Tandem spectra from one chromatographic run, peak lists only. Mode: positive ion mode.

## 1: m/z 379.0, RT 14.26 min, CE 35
310.0 / 313, 310.9 / 999

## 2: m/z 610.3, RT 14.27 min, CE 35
195.1 / 146, 236.3 / 67, 365.2 / 116, 366.3 / 49, 368.2 / 119, 397.2 / 943, 398.3 / 261, 436.2 / 135, 448.3 / 999, 449.2 / 282
577.3 / 224, 578.2 / 91

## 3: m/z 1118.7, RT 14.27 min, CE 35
343.8 / 97, 514.7 / 188, 537.4 / 216, 540.3 / 264, 603.3 / 523, 607.1 / 44, 643.5 / 221, 649.3 / 78, 754.3 / 63, 757.4 / 121
775.4 / 54, 906.8 / 131, 968.8 / 529, 986.4 / 999, 1082.3 / 98

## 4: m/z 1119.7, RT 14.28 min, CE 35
617.1 / 393, 643.3 / 583, 649.4 / 260, 773.2 / 226, 810.7 / 317, 968.2 / 253, 969.4 / 999, 987.6 / 471, 1078.2 / 868, 1092.8 / 988
1101.3 / 163

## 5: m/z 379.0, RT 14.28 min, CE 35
310.0 / 322, 310.9 / 999

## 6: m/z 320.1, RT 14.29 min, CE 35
140.0 / 43, 141.1 / 233, 158.1 / 386, 266.9 / 74, 284.0 / 156, 302.0 / 999, 303.1 / 238

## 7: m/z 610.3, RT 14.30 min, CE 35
195.1 / 155, 236.1 / 75, 365.3 / 136, 366.3 / 44, 368.2 / 100, 397.2 / 965, 398.2 / 326, 436.1 / 161, 448.2 / 999, 449.3 / 293
577.3 / 218, 578.3 / 124, 592.3 / 43

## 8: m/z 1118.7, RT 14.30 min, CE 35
344.4 / 381, 540.5 / 95, 542.3 / 134, 581.1 / 60, 608.4 / 69, 625.5 / 185, 643.1 / 721, 685.3 / 597, 728.5 / 183, 757.4 / 69
772.5 / 79, 986.4 / 999, 989.4 / 202, 992.1 / 143

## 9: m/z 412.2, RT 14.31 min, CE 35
191.1 / 999, 353.1 / 360

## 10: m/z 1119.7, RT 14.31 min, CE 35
345.4 / 248, 411.1 / 430, 644.4 / 473, 712.1 / 259, 740.6 / 292, 754.4 / 111, 776.2 / 387, 887.1 / 999, 889.1 / 170, 950.9 / 596
987.4 / 359, 1018.4 / 374, 1058.9 / 662

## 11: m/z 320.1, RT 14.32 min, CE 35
140.0 / 94, 141.2 / 85, 158.1 / 476, 284.1 / 141, 302.1 / 999, 303.2 / 148

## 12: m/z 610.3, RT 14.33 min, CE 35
195.2 / 162, 236.2 / 79, 365.2 / 100, 366.3 / 67, 368.2 / 121, 397.2 / 921, 398.3 / 339, 436.1 / 143, 437.1 / 41, 448.2 / 999
449.2 / 300, 577.3 / 198, 578.3 / 122

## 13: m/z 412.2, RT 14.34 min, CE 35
191.1 / 999, 353.0 / 353

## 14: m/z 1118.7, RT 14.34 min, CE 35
438.2 / 321, 581.2 / 363, 643.1 / 767, 745.7 / 147, 753.6 / 183, 772.4 / 354, 849.4 / 741, 869.5 / 580, 957.8 / 165, 968.4 / 111
986.6 / 999, 1017.6 / 310, 1082.4 / 228

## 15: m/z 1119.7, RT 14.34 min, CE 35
904.9 / 322, 987.7 / 114, 1075.6 / 999, 1093.0 / 211

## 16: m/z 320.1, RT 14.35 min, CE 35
140.1 / 84, 158.1 / 594, 266.1 / 96, 275.2 / 47, 283.9 / 262, 302.1 / 999, 303.0 / 152

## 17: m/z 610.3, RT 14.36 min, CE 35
195.1 / 146, 236.3 / 69, 365.2 / 114, 366.2 / 47, 368.2 / 107, 397.2 / 992, 398.3 / 275, 436.1 / 133, 448.2 / 999, 449.2 / 244
577.3 / 236, 578.3 / 95

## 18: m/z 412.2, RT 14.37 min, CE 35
191.1 / 999, 353.1 / 365

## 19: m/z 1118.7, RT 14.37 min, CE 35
533.7 / 192, 681.0 / 296, 833.7 / 394, 986.5 / 999, 1100.2 / 290

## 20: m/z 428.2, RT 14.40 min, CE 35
207.1 / 999, 369.0 / 192

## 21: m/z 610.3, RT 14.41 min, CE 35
195.1 / 140, 236.2 / 68, 365.2 / 131, 366.2 / 42, 368.2 / 97, 397.2 / 999, 398.2 / 278, 436.2 / 148, 437.3 / 42, 448.2 / 932
449.3 / 265, 577.2 / 219, 578.3 / 113

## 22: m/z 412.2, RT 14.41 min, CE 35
191.1 / 999, 353.1 / 376

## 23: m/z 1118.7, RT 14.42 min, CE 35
663.6 / 253, 667.2 / 879, 682.6 / 983, 772.1 / 999, 986.6 / 306, 1054.9 / 863, 1064.0 / 333

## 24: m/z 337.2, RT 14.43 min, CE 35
158.2 / 999, 318.8 / 92, 319.5 / 377, 328.1 / 61

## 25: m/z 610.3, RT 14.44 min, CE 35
195.1 / 161, 236.2 / 71, 365.2 / 110, 366.3 / 49, 368.2 / 125, 397.2 / 999, 398.3 / 296, 436.1 / 149, 448.2 / 973, 449.3 / 251
577.3 / 213, 578.3 / 91

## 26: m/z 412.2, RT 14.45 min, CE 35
191.1 / 999, 353.0 / 359

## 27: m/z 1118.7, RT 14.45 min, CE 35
841.1 / 163, 850.2 / 617, 886.7 / 999, 987.3 / 680, 1061.4 / 511, 1101.5 / 735

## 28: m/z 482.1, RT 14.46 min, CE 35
169.8 / 203, 203.3 / 177, 251.0 / 290, 301.1 / 213, 320.4 / 714, 339.9 / 638, 353.3 / 208, 366.5 / 453, 393.2 / 280, 402.1 / 177
422.1 / 291, 435.0 / 233, 439.8 / 202, 463.7 / 999, 464.8 / 760, 465.5 / 430, 472.8 / 522, 473.9 / 248

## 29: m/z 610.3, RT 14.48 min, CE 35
195.1 / 140, 236.2 / 71, 365.3 / 131, 366.3 / 43, 368.2 / 104, 397.3 / 923, 398.3 / 229, 436.1 / 157, 448.3 / 999, 449.3 / 213
577.3 / 207, 578.3 / 78

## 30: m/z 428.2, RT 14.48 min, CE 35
207.1 / 999, 369.0 / 213

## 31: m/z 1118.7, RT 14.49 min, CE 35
373.6 / 508, 652.7 / 559, 799.0 / 757, 1016.6 / 999, 1060.8 / 296, 1087.1 / 924

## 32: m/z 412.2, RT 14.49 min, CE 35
191.1 / 999, 353.0 / 379

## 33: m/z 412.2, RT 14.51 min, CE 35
191.1 / 999, 353.1 / 381

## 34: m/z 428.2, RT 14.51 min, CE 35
207.1 / 999, 369.1 / 197

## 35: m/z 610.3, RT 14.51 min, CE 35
195.1 / 144, 236.2 / 80, 365.3 / 131, 366.3 / 61, 368.2 / 112, 397.3 / 901, 398.2 / 326, 436.2 / 114, 448.2 / 999, 449.2 / 292
577.2 / 208, 578.3 / 120

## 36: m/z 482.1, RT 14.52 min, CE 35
197.0 / 65, 203.2 / 69, 213.4 / 268, 230.0 / 93, 263.0 / 63, 265.0 / 53, 301.1 / 99, 320.4 / 499, 353.1 / 110, 368.2 / 85
384.9 / 368, 401.1 / 224, 436.0 / 105, 443.9 / 98, 463.6 / 999, 464.3 / 189, 465.1 / 167, 472.8 / 353

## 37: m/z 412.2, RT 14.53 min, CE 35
191.1 / 999, 353.1 / 368

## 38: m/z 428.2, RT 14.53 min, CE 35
207.1 / 999, 369.1 / 191

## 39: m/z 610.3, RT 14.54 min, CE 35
195.1 / 158, 236.1 / 87, 365.3 / 117, 366.3 / 56, 368.3 / 81, 397.2 / 944, 398.3 / 322, 436.1 / 131, 448.2 / 999, 449.2 / 271
577.3 / 228, 578.3 / 105

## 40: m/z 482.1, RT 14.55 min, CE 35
203.1 / 99, 296.9 / 149, 320.3 / 540, 335.5 / 144, 344.0 / 84, 349.5 / 164, 374.4 / 74, 377.2 / 102, 384.8 / 999, 385.4 / 211
399.6 / 242, 438.4 / 184, 440.1 / 116, 463.6 / 246, 464.6 / 679, 465.4 / 266, 466.1 / 123, 473.9 / 175

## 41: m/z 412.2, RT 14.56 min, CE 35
191.1 / 999, 353.0 / 353

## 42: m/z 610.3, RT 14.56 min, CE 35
195.1 / 155, 236.2 / 73, 365.2 / 129, 366.3 / 64, 368.2 / 114, 397.3 / 999, 398.3 / 323, 436.1 / 158, 448.2 / 930, 449.2 / 263
577.4 / 203, 578.4 / 117

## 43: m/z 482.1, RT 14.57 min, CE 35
136.0 / 199, 156.1 / 198, 166.1 / 183, 199.0 / 237, 235.3 / 310, 252.9 / 308, 301.2 / 527, 320.1 / 918, 344.2 / 284, 345.7 / 269
384.9 / 999, 401.2 / 188, 435.5 / 341, 463.9 / 956, 464.6 / 608, 465.6 / 192, 472.3 / 436, 473.5 / 540

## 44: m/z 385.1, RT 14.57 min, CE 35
146.2 / 89, 223.0 / 999, 367.0 / 84

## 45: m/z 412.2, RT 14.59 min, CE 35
191.1 / 999, 353.0 / 379

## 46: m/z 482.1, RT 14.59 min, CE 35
236.2 / 125, 253.3 / 275, 254.1 / 166, 283.0 / 114, 301.2 / 229, 320.2 / 999, 332.5 / 127, 334.0 / 132, 367.2 / 270, 367.8 / 133
385.0 / 998, 389.2 / 170, 430.5 / 199, 440.8 / 111, 442.0 / 171, 446.2 / 185, 464.0 / 134, 465.0 / 934

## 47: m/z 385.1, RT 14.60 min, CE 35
146.2 / 101, 223.1 / 999, 352.2 / 42, 367.0 / 69

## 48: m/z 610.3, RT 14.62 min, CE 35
195.1 / 143, 236.2 / 76, 365.3 / 110, 366.3 / 64, 368.2 / 115, 397.2 / 977, 398.2 / 319, 436.2 / 124, 448.2 / 999, 449.3 / 308
577.3 / 210, 578.2 / 98

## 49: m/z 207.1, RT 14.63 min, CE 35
89.1 / 226, 133.2 / 553, 145.1 / 343, 151.2 / 999, 189.1 / 86, 190.0 / 143

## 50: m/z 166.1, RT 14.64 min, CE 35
120.1 / 999, 149.2 / 44

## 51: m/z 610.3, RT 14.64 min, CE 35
195.2 / 151, 236.2 / 78, 365.2 / 105, 366.3 / 47, 368.1 / 101, 397.3 / 963, 398.3 / 250, 436.2 / 114, 448.2 / 999, 449.2 / 243
577.3 / 190, 578.3 / 81, 592.3 / 42

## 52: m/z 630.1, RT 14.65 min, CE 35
190.0 / 346, 195.3 / 178, 384.7 / 999, 410.0 / 285, 415.4 / 299, 418.1 / 628, 428.6 / 502, 444.7 / 346, 450.1 / 199, 467.9 / 775
477.1 / 923, 507.2 / 180, 549.1 / 341, 549.7 / 256, 568.0 / 595, 579.8 / 509, 612.0 / 759, 613.2 / 313

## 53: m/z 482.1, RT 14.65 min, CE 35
191.1 / 59, 235.2 / 147, 317.3 / 123, 320.3 / 999, 333.3 / 89, 339.3 / 64, 353.2 / 117, 384.9 / 403, 392.7 / 87, 414.9 / 69
434.2 / 113, 439.3 / 74, 441.0 / 276, 446.1 / 118, 463.1 / 134, 464.4 / 197, 465.3 / 84, 471.7 / 122

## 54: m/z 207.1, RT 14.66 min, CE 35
89.2 / 242, 133.1 / 491, 145.2 / 265, 151.1 / 999, 175.1 / 40, 189.2 / 91, 190.1 / 120

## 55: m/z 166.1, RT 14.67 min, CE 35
120.2 / 999, 149.0 / 40

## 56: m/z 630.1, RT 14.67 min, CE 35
203.4 / 257, 223.0 / 366, 244.5 / 239, 297.0 / 299, 376.0 / 320, 385.2 / 623, 409.9 / 652, 415.3 / 559, 425.4 / 217, 428.1 / 265
430.1 / 688, 436.4 / 207, 464.8 / 763, 467.6 / 711, 516.3 / 452, 549.4 / 999, 564.0 / 681, 611.3 / 912

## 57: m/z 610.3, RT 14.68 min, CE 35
195.1 / 130, 236.2 / 79, 365.2 / 121, 366.2 / 45, 368.3 / 104, 397.2 / 963, 398.2 / 232, 436.2 / 155, 448.2 / 999, 449.2 / 220
577.2 / 229, 578.3 / 82

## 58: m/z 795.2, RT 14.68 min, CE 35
384.9 / 190, 549.5 / 218, 577.6 / 63, 585.2 / 204, 629.6 / 999, 633.2 / 110, 665.6 / 65, 677.1 / 158, 679.8 / 127, 721.1 / 131
759.3 / 43, 777.3 / 479, 778.1 / 204, 785.7 / 258

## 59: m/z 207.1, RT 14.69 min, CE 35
89.2 / 202, 133.2 / 490, 145.1 / 246, 151.2 / 999, 189.1 / 60, 190.1 / 71

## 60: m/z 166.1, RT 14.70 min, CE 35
120.1 / 999, 149.1 / 42

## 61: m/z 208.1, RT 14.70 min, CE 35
90.3 / 82, 133.3 / 162, 134.3 / 106, 138.1 / 153, 146.3 / 199, 149.2 / 67, 151.2 / 189, 152.1 / 553, 162.2 / 213, 164.2 / 61
166.0 / 74, 167.1 / 999, 180.1 / 99, 184.8 / 288, 187.1 / 63, 188.0 / 66, 190.2 / 507, 191.2 / 117

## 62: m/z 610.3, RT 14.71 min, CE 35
195.1 / 153, 236.2 / 70, 365.2 / 112, 366.3 / 45, 368.2 / 125, 397.2 / 954, 398.2 / 262, 436.1 / 128, 448.2 / 999, 449.3 / 249
577.3 / 231, 578.3 / 99, 592.3 / 44

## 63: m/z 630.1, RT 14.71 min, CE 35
223.1 / 521, 239.2 / 186, 302.2 / 370, 304.1 / 490, 372.0 / 507, 376.1 / 174, 384.9 / 427, 418.3 / 246, 464.2 / 335, 465.3 / 999
498.1 / 420, 510.4 / 662, 514.3 / 251, 515.3 / 560, 586.5 / 443, 597.0 / 257, 611.3 / 314, 620.6 / 592

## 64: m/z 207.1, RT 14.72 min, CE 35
89.1 / 248, 133.2 / 485, 145.2 / 319, 151.2 / 999, 175.1 / 53, 189.1 / 69, 190.1 / 63

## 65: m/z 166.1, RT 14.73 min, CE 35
120.1 / 999, 149.1 / 48

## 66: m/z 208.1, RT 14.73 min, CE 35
89.1 / 82, 90.1 / 77, 133.2 / 227, 134.1 / 179, 138.2 / 219, 145.3 / 62, 146.2 / 172, 151.2 / 192, 152.3 / 328, 162.3 / 41
166.1 / 105, 167.1 / 999, 175.5 / 41, 180.1 / 83, 185.1 / 348, 190.1 / 402, 191.1 / 67

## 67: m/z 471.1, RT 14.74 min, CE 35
179.1 / 99, 199.2 / 54, 256.1 / 56, 267.0 / 96, 274.2 / 42, 308.1 / 236, 325.1 / 50, 342.0 / 999, 396.1 / 626, 407.0 / 49
453.0 / 271

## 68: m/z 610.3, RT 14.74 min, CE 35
195.1 / 158, 236.1 / 69, 365.2 / 130, 366.2 / 49, 368.2 / 110, 397.3 / 932, 398.3 / 293, 436.2 / 117, 437.2 / 46, 448.2 / 999
449.2 / 293, 577.3 / 224, 578.3 / 112, 592.2 / 47

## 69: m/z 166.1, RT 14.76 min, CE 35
120.1 / 999, 149.1 / 50

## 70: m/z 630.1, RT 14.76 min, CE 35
202.9 / 59, 223.1 / 129, 285.1 / 61, 297.4 / 180, 309.5 / 58, 355.4 / 52, 363.2 / 63, 374.2 / 127, 385.0 / 879, 386.5 / 143
436.2 / 61, 464.9 / 999, 494.1 / 98, 516.1 / 157, 549.4 / 91, 595.5 / 77, 599.0 / 196, 612.3 / 85

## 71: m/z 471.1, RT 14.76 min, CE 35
179.1 / 107, 256.2 / 43, 267.0 / 104, 274.1 / 56, 278.1 / 43, 308.1 / 250, 342.0 / 999, 396.1 / 737, 453.0 / 232

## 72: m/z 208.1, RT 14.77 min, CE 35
89.3 / 147, 133.2 / 193, 134.1 / 272, 138.2 / 310, 145.1 / 73, 146.2 / 199, 149.1 / 120, 151.3 / 293, 152.3 / 649, 166.4 / 193
167.1 / 999, 180.1 / 175, 185.0 / 325, 188.1 / 65, 190.1 / 425, 191.1 / 142, 193.2 / 41

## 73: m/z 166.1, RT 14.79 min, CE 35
120.1 / 999, 149.1 / 49

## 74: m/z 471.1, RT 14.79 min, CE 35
179.1 / 128, 199.1 / 58, 256.1 / 58, 267.2 / 76, 274.2 / 51, 308.2 / 259, 325.2 / 51, 342.1 / 999, 396.2 / 790, 453.0 / 269
